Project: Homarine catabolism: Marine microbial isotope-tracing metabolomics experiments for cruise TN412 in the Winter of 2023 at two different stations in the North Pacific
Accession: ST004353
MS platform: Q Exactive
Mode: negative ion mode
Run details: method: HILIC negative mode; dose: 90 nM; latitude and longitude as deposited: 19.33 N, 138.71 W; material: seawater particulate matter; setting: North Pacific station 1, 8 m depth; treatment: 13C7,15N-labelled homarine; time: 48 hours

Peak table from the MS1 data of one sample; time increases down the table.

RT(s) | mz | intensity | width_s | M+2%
92 | 329.128 | 7.5e4 | 9 | -
92 | 203.013 | 5.5e4 | 5 | -
92 | 149.046 | 5.3e4 | 30 | -
92 | 239.107 | 2.9e4 | 11 | -
93 | 185.154 | 6.5e4 | 10 | -
94 | 227.093 | 5.9e4 | 13 | -
94 | 100.039 | 4.9e4 | 41 | -
95 | 118.992 | 1.8e5 | 6 | -
95 | 93.008 | 6.2e4 | 11 | -
95 | 135.067 | 5.4e4 | 15 | -
95 | 115.039 | 4.6e4 | 89 | -
95 | 185.083 | 4.4e4 | 15 | -
96 | 162.982 | 2.3e5 | 5 | -
96 | 212.018 | 5.8e4 | 46 | -
96 | 283.638 | 5.2e4 | 567 | -
96 | 187.134 | 4.3e4 | 7 | -
97 | 61.998 | 1.2e5 | 352 | -
97 | 99.019 | 6.1e4 | 4 | -
97 | 72.008 | 5.0e4 | 30 | -
97 | 96.008 | 3.6e4 | 11 | -
98 | 120.056 | 2.8e5 | 9 | -
98 | 105.045 | 2.3e5 | 10 | -
98 | 121.051 | 2.3e5 | 11 | -
98 | 145.051 | 2.2e5 | 9 | -
98 | 133.051 | 1.7e5 | 10 | -
98 | 130.040 | 1.7e5 | 13 | -
98 | 68.013 | 1.7e5 | 10 | -
98 | 150.067 | 1.6e5 | 8 | -
98 | 118.040 | 1.6e5 | 13 | -
98 | 131.035 | 1.6e5 | 8 | -
98 | 148.051 | 1.5e5 | 8 | -
98 | 159.067 | 1.4e5 | 7 | -
98 | 110.035 | 1.4e5 | 11 | -
98 | 134.035 | 1.3e5 | 16 | -
98 | 147.067 | 1.0e5 | 14 | -
98 | 146.072 | 9.1e4 | 15 | -
98 | 225.113 | 8.7e4 | 7 | -
98 | 162.067 | 8.6e4 | 22 | -
98 | 138.066 | 8.4e4 | 40 | -
98 | 189.078 | 8.2e4 | 11 | -
98 | 144.056 | 7.7e4 | 8 | -
98 | 198.078 | 7.7e4 | 7 | -
98 | 177.078 | 7.3e4 | 17 | -
98 | 116.024 | 7.2e4 | 9 | -
98 | 173.083 | 5.2e4 | 24 | -
98 | 187.062 | 5.2e4 | 15 | -
98 | 121.040 | 4.8e4 | 8 | -
98 | 71.013 | 4.3e4 | 22 | -
98 | 108.019 | 4.3e4 | 12 | -
98 | 137.035 | 3.6e4 | 19 | -
98 | 115.003 | 3.5e4 | 18 | -
98 | 87.008 | 3.3e4 | 7 | -
98 | 61.001 | 2.6e5 | 10 | -
98 | 61.036 | 7.7e4 | 35 | -
98 | 78.918 | 3.2e4 | 25 | -
99 | 154.087 | 8.9e4 | 4 | -
99 | 288.998 | 7.6e4 | 6 | -
99 | 165.040 | 6.9e4 | 7 | -
99 | 283.630 | 3.6e4 | 13 | -
100 | 313.145 | 4.8e4 | 13 | -
100 | 173.005 | 4.1e4 | 7 | -
100 | 213.150 | 4.0e4 | 6 | -
101 | 173.118 | 1.3e5 | 7 | -
101 | 123.804 | 3.1e4 | 17 | -
102 | 199.043 | 2.5e5 | 7 | -
102 | 89.042 | 3.9e4 | 11 | -
102 | 215.010 | 3.4e4 | 12 | -
103 | 114.935 | 5.5e4 | 8 | -
104 | 199.097 | 6.6e4 | 6 | -
105 | 177.092 | 1.1e5 | 7 | -
105 | 119.049 | 5.0e4 | 12 | -
105 | 225.007 | 4.3e4 | 5 | -
105 | 260.880 | 3.2e4 | 10 | -
107 | 271.086 | 6.2e4 | 6 | -
107 | 173.023 | 4.2e4 | 6 | -
107 | 90.970 | 3.8e4 | 7 | -
107 | 199.134 | 3.1e4 | 9 | -
107 | 187.134 | 3.0e4 | 8 | -
108 | 160.084 | 4.1e4 | 7 | -
108 | 196.171 | 4.0e4 | 15 | -
109 | 319.140 | 2.3e5 | 10 | -
109 | 179.034 | 8.6e4 | 6 | -
109 | 151.039 | 6.9e4 | 9 | -
110 | 124.051 | 9.0e4 | 11 | -
110 | 107.049 | 4.8e4 | 42 | -
110 | 185.118 | 4.6e4 | 22 | -
110 | 125.035 | 4.3e4 | 14 | -
110 | 161.046 | 3.2e4 | 7 | -
110 | 375.167 | 3.0e4 | 7 | -
110 | 226.963 | 2.8e4 | 8 | -
111 | 92.024 | 2.8e5 | 4 | -
111 | 214.969 | 2.1e5 | 6 | -
111 | 107.043 | 1.8e5 | 5 | -
111 | 81.045 | 1.7e5 | 5 | -
111 | 82.029 | 1.7e5 | 5 | -
111 | 145.051 | 1.4e5 | 14 | -
111 | 163.062 | 1.3e5 | 5 | -
111 | 65.997 | 1.3e5 | 6 | -
111 | 136.051 | 1.3e5 | 15 | -
111 | 111.055 | 1.3e5 | 6 | -
111 | 150.067 | 1.3e5 | 6 | -
111 | 123.055 | 1.2e5 | 5 | -
111 | 122.035 | 1.2e5 | 6 | -
111 | 96.056 | 1.1e5 | 5 | -
111 | 107.024 | 9.4e4 | 7 | -
111 | 186.078 | 8.3e4 | 21 | -
111 | 108.019 | 7.2e4 | 10 | -
111 | 175.062 | 7.1e4 | 28 | -
111 | 134.072 | 6.8e4 | 9 | -
111 | 108.056 | 6.5e4 | 22 | -
111 | 99.019 | 4.9e4 | 26 | -
111 | 121.040 | 4.8e4 | 17 | -
111 | 97.040 | 4.8e4 | 36 | -
111 | 122.071 | 4.4e4 | 17 | -
111 | 505.194 | 4.2e4 | 6 | -
111 | 96.008 | 4.2e4 | 13 | -
111 | 311.169 | 4.1e4 | 22 | -
111 | 172.062 | 3.9e4 | 14 | -
111 | 114.019 | 3.4e4 | 28 | -
111 | 157.086 | 3.0e4 | 5 | -
112 | 216.966 | 8.0e4 | 6 | -
112 | 87.008 | 3.1e4 | 51 | -
112 | 113.060 | 3.0e4 | 18 | -
112 | 79.956 | 2.7e4 | 6 | -
113 | 294.904 | 5.2e4 | 13 | -
113 | 193.014 | 2.8e4 | 9 | -
114 | 190.073 | 3.8e4 | 12 | -
114 | 111.044 | 2.2e4 | 11 | -
115 | 197.082 | 9.9e4 | 9 | -
115 | 153.022 | 5.9e4 | 6 | -
115 | 143.071 | 3.0e4 | 11 | -
116 | 165.019 | 5.7e4 | 11 | -
116 | 159.007 | 5.6e4 | 5 | -
116 | 221.155 | 3.4e4 | 6 | -
117 | 176.843 | 1.7e5 | 7 | -
117 | 180.840 | 1.1e5 | 7 | -
117 | 390.848 | 1.1e5 | 6 | -
118 | 135.044 | 1.3e5 | 7 | -
118 | 178.843 | 1.2e5 | 7 | -
118 | 392.847 | 1.1e5 | 6 | -
118 | 381.882 | 7.4e4 | 5 | -
119 | 178.839 | 6.7e4 | 7 | -
119 | 90.009 | 3.9e4 | 11 | -
119 | 115.003 | 2.4e4 | 19 | -
120 | 129.091 | 1.9e5 | 6 | -
120 | 157.011 | 3.6e4 | 13 | -
120 | 211.278 | 3.4e4 | 25 | -
121 | 123.845 | 3.4e4 | 22 | -
121 | 264.158 | 3.2e4 | 7 | -
122 | 79.956 | 3.1e4 | 13 | -
122 | 117.928 | 2.4e4 | 9 | -
123 | 112.985 | 1.3e5 | 5 | -
123 | 329.125 | 4.9e4 | 11 | -
123 | 116.933 | 4.2e4 | 18 | -
123 | 95.975 | 3.5e4 | 31 | -
123 | 96.976 | 3.2e4 | 30 | -
124 | 183.012 | 1.7e5 | 5 | -
124 | 213.964 | 1.1e5 | 6 | -
124 | 145.086 | 1.0e5 | 5 | -
124 | 114.935 | 6.6e4 | 15 | -
124 | 101.023 | 3.6e4 | 13 | -
124 | 173.118 | 3.0e4 | 9 | -
125 | 227.092 | 6.9e4 | 14 | -
125 | 170.996 | 4.6e4 | 121 | -
125 | 101.980 | 2.4e4 | 8 | -
126 | 215.092 | 5.1e4 | 18 | -
127 | 171.102 | 1.7e5 | 17 | -
127 | 155.071 | 3.5e4 | 12 | -
127 | 215.010 | 3.5e4 | 35 | -
127 | 260.880 | 2.6e4 | 8 | -
128 | 193.108 | 8.5e4 | 7 | -
128 | 105.055 | 6.9e4 | 7 | -
128 | 514.326 | 3.9e4 | 17 | -
129 | 224.985 | 1.5e5 | 7 | -
129 | 188.951 | 9.4e4 | 7 | -
129 | 300.182 | 8.8e4 | 12 | -
129 | 190.948 | 7.8e4 | 5 | -
129 | 179.034 | 4.5e4 | 8 | -
129 | 325.185 | 4.1e4 | 5 | -
129 | 71.013 | 4.1e4 | 10 | -
129 | 61.006 | 3.3e4 | 6 | -
129 | 221.154 | 2.7e4 | 7 | -
131 | 199.007 | 2.0e5 | 7 | -
131 | 154.087 | 7.3e4 | 18 | -
131 | 61.027 | 7.3e4 | 22 | -
131 | 157.011 | 3.6e4 | 13 | -
131 | 146.072 | 3.5e4 | 11 | -
131 | 163.076 | 2.7e4 | 5 | -
131 | 72.969 | 2.2e4 | 5 | -
132 | 179.038 | 1.7e5 | 6 | -
132 | 138.019 | 1.3e5 | 7 | -
133 | 228.161 | 2.4e5 | 7 | -
133 | 137.024 | 1.2e5 | 6 | -
133 | 180.033 | 1.2e5 | 6 | -
133 | 375.130 | 6.6e4 | 14 | -
133 | 187.133 | 3.9e4 | 7 | -
133 | 211.278 | 3.6e4 | 33 | -
133 | 189.078 | 3.4e4 | 7 | -
133 | 82.040 | 1.3e5 | 6 | -
133 | 92.021 | 8.3e4 | 5 | -
133 | 283.119 | 8.0e4 | 12 | -
133 | 129.055 | 7.6e4 | 8 | -
133 | 93.018 | 4.9e4 | 4 | -
134 | 74.990 | 2.3e5 | 5 | -
134 | 93.000 | 5.8e4 | 4 | -
135 | 225.161 | 1.7e5 | 7 | -
135 | 183.102 | 1.6e5 | 6 | -
135 | 199.097 | 4.8e4 | 16 | -
135 | 211.097 | 3.2e4 | 5 | -
135 | 133.032 | 2.3e4 | 9 | -
136 | 305.125 | 1.2e5 | 5 | -
136 | 349.203 | 5.9e4 | 5 | -
136 | 241.072 | 4.9e4 | 7 | -
136 | 79.956 | 3.6e4 | 27 | -
136 | 145.086 | 3.4e4 | 4 | -
136 | 117.018 | 2.7e4 | 11 | -
136 | 227.202 | 2.7e4 | 6 | -
137 | 213.044 | 2.1e5 | 4 | -
137 | 201.077 | 7.2e4 | 5 | -
137 | 61.036 | 7.1e4 | 7 | -
137 | 163.039 | 6.2e4 | 6 | -
137 | 113.060 | 3.3e4 | 14 | -
137 | 99.044 | 3.1e4 | 5 | -
138 | 157.086 | 3.0e5 | 5 | -
138 | 173.118 | 1.8e5 | 4 | -
138 | 261.135 | 1.7e5 | 4 | -
138 | 245.103 | 1.4e5 | 5 | -
138 | 92.049 | 1.2e5 | 26 | -
138 | 185.082 | 1.1e5 | 5 | -
138 | 171.066 | 9.2e4 | 5 | -
138 | 143.071 | 8.6e4 | 6 | -
138 | 187.061 | 7.8e4 | 5 | -
138 | 169.086 | 6.6e4 | 7 | -
138 | 135.970 | 5.9e4 | 15 | -
138 | 122.071 | 5.0e4 | 7 | -
138 | 187.097 | 4.9e4 | 5 | -
138 | 159.102 | 4.8e4 | 4 | -
138 | 125.060 | 3.9e4 | 5 | -
138 | 222.970 | 3.8e4 | 11 | -
139 | 139.006 | 1.2e5 | 18 | -
139 | 98.955 | 1.2e5 | 7 | -
139 | 204.124 | 1.0e5 | 5 | -
139 | 199.061 | 9.6e4 | 6 | -
140 | 200.129 | 4.8e4 | 5 | -
140 | 208.110 | 4.6e4 | 6 | -
140 | 207.102 | 3.6e4 | 7 | -
142 | 212.019 | 4.0e4 | 11 | -
143 | 91.029 | 2.8e5 | 14 | -
143 | 61.001 | 2.6e5 | 9 | -
143 | 132.056 | 2.2e5 | 14 | -
143 | 92.024 | 1.6e5 | 15 | -
143 | 145.051 | 1.6e5 | 6 | -
143 | 105.045 | 1.3e5 | 11 | -
143 | 163.062 | 9.6e4 | 13 | -
143 | 123.055 | 8.7e4 | 17 | -
143 | 134.035 | 8.1e4 | 15 | -
143 | 138.066 | 6.0e4 | 9 | -
143 | 147.067 | 5.7e4 | 8 | -
143 | 146.071 | 5.3e4 | 10 | -
143 | 162.067 | 5.1e4 | 13 | -
143 | 96.056 | 4.8e4 | 15 | -
143 | 310.878 | 4.7e4 | 16 | -
143 | 61.004 | 4.1e4 | 7 | -
143 | 114.019 | 3.5e4 | 21 | -
143 | 98.948 | 3.3e4 | 4 | -
144 | 214.082 | 1.4e5 | 18 | -
144 | 130.040 | 9.3e4 | 15 | -
144 | 118.040 | 8.7e4 | 8 | -
144 | 67.029 | 4.1e4 | 7 | -
145 | 172.062 | 3.3e4 | 6 | -
145 | 226.951 | 2.9e4 | 30 | -
145 | 334.897 | 2.6e4 | 6 | -
145 | 82.040 | 2.0e5 | 8 | -
145 | 68.013 | 1.3e5 | 15 | -
145 | 82.029 | 1.2e5 | 12 | -
145 | 111.055 | 9.5e4 | 9 | -
145 | 107.043 | 8.6e4 | 12 | -
145 | 65.997 | 8.0e4 | 15 | -
145 | 150.067 | 7.7e4 | 15 | -
145 | 148.051 | 7.5e4 | 14 | -
145 | 157.051 | 7.0e4 | 9 | -
145 | 95.024 | 6.3e4 | 13 | -
145 | 107.024 | 5.5e4 | 12 | -
145 | 186.078 | 5.2e4 | 10 | -
145 | 121.040 | 4.7e4 | 9 | -
145 | 99.019 | 4.6e4 | 15 | -
145 | 108.056 | 4.3e4 | 8 | -
145 | 134.071 | 3.0e4 | 10 | -
145 | 100.039 | 3.0e4 | 23 | -
146 | 65.013 | 1.6e5 | 15 | -
146 | 121.051 | 9.5e4 | 14 | -
146 | 110.035 | 7.7e4 | 9 | -
146 | 74.024 | 3.9e4 | 6 | -
146 | 93.008 | 3.5e4 | 6 | -
146 | 93.017 | 2.8e4 | 7 | -
146 | 125.035 | 2.7e4 | 10 | -
148 | 228.932 | 9.8e4 | 37 | -
148 | 212.017 | 4.9e4 | 42 | -
148 | 144.056 | 4.0e4 | 15 | -
148 | 107.049 | 2.9e4 | 12 | -
149 | 97.040 | 4.4e4 | 9 | -
149 | 350.871 | 3.0e4 | 12 | -
149 | 165.077 | 2.4e4 | 7 | -
150 | 96.008 | 2.6e4 | 6 | -
151 | 94.029 | 7.8e4 | 11 | -
151 | 138.941 | 4.7e4 | 60 | -
152 | 131.035 | 9.1e4 | 15 | -
152 | 148.112 | 4.9e4 | 54 | -
152 | 265.130 | 4.7e4 | 14 | -
152 | 159.102 | 3.3e4 | 12 | -
152 | 160.949 | 2.7e4 | 8 | -
153 | 209.045 | 9.3e4 | 18 | -
153 | 72.008 | 3.4e4 | 19 | -
153 | 78.918 | 3.0e4 | 8 | -
153 | 112.985 | 2.5e4 | 12 | -
155 | 74.993 | 6.6e4 | 36 | -
155 | 90.970 | 4.6e4 | 11 | -
155 | 101.980 | 3.5e4 | 11 | -
156 | 88.039 | 7.5e4 | 27 | -
156 | 82.960 | 3.2e4 | 12 | -
156 | 249.045 | 2.7e4 | 9 | -
156 | 112.998 | 2.7e4 | 7 | -
157 | 212.876 | 3.3e4 | 34 | -
157 | 222.970 | 3.0e4 | 23 | -
157 | 96.008 | 2.5e4 | 6 | -
157 | 239.113 | 3.6e4 | 52 | -
157 | 206.163 | 2.3e4 | 13 | -
158 | 101.023 | 4.0e4 | 6 | -
159 | 61.017 | 1.2e5 | 16 | -
160 | 162.902 | 8.7e4 | 8 | -
160 | 61.009 | 4.0e4 | 6 | -
160 | 311.169 | 3.5e4 | 7 | -
160 | 238.128 | 3.2e4 | 9 | -
160 | 107.049 | 3.0e4 | 17 | -
161 | 206.047 | 6.9e4 | 49 | -
161 | 164.899 | 6.9e4 | 6 | -
161 | 294.904 | 4.5e4 | 58 | -
162 | 61.001 | 2.9e5 | 6 | -
162 | 312.012 | 6.1e4 | 40 | -
163 | 133.086 | 3.6e4 | 6 | -
163 | 171.011 | 2.6e4 | 6 | -
164 | 61.011 | 3.2e4 | 7 | -
164 | 101.980 | 3.0e4 | 6 | -
164 | 144.975 | 2.7e4 | 11 | -
165 | 244.906 | 8.0e4 | 40 | -
165 | 61.027 | 7.1e4 | 34 | -
165 | 93.017 | 3.1e4 | 7 | -
165 | 121.040 | 2.8e4 | 15 | -
168 | 272.019 | 4.6e4 | 106 | -
168 | 123.839 | 2.8e4 | 12 | -
168 | 226.946 | 2.7e4 | 9 | -
169 | 311.169 | 5.3e4 | 70 | -
169 | 117.018 | 3.0e4 | 25 | -
170 | 220.888 | 2.3e4 | 7 | -
172 | 184.007 | 4.8e4 | 22 | -
172 | 212.134 | 3.8e4 | 21 | -
172 | 79.956 | 3.7e4 | 11 | -
172 | 215.010 | 3.6e4 | 20 | -
172 | 214.082 | 1.5e5 | 14 | -
172 | 109.010 | 3.3e4 | 21 | -
173 | 163.062 | 5.4e4 | 7 | -
173 | 212.876 | 4.3e4 | 48 | -
174 | 61.002 | 2.1e5 | 5 | -
174 | 115.075 | 1.4e5 | 34 | -
174 | 114.935 | 1.1e5 | 10 | -
174 | 221.155 | 4.9e4 | 48 | -
176 | 117.928 | 3.2e4 | 6 | -
176 | 78.918 | 2.4e4 | 7 | -
177 | 95.024 | 6.3e4 | 22 | -
177 | 103.998 | 3.8e4 | 7 | -
177 | 118.040 | 3.7e4 | 9 | -
178 | 154.998 | 5.2e4 | 10 | -
178 | 560.876 | 3.7e4 | 14 | -
178 | 334.897 | 2.4e4 | 6 | -
179 | 156.996 | 3.8e4 | 17 | -
179 | 61.009 | 3.7e4 | 5 | -
179 | 144.975 | 3.0e4 | 10 | -
180 | 337.906 | 2.0e5 | 81 | -
180 | 116.933 | 6.3e4 | 47 | -
180 | 226.943 | 2.5e4 | 28 | -
181 | 61.017 | 1.0e5 | 17 | -
181 | 61.027 | 5.6e4 | 12 | -
181 | 327.986 | 2.3e4 | 8 | -
184 | 109.040 | 2.6e5 | 5 | -
184 | 107.035 | 2.3e5 | 7 | -
184 | 91.029 | 1.8e5 | 4 | -
184 | 68.013 | 1.0e5 | 17 | -
184 | 82.029 | 8.6e4 | 5 | -
184 | 120.056 | 7.8e4 | 12 | -
184 | 105.045 | 7.5e4 | 19 | -
184 | 145.051 | 7.4e4 | 7 | -
184 | 130.040 | 7.3e4 | 4 | -
184 | 121.051 | 7.1e4 | 8 | -
184 | 134.035 | 7.0e4 | 12 | -
184 | 138.066 | 6.4e4 | 5 | -
184 | 111.055 | 6.3e4 | 7 | -
184 | 152.986 | 5.0e4 | 13 | -
184 | 171.067 | 4.7e4 | 16 | -
184 | 131.035 | 4.7e4 | 8 | -
184 | 159.067 | 4.6e4 | 7 | -
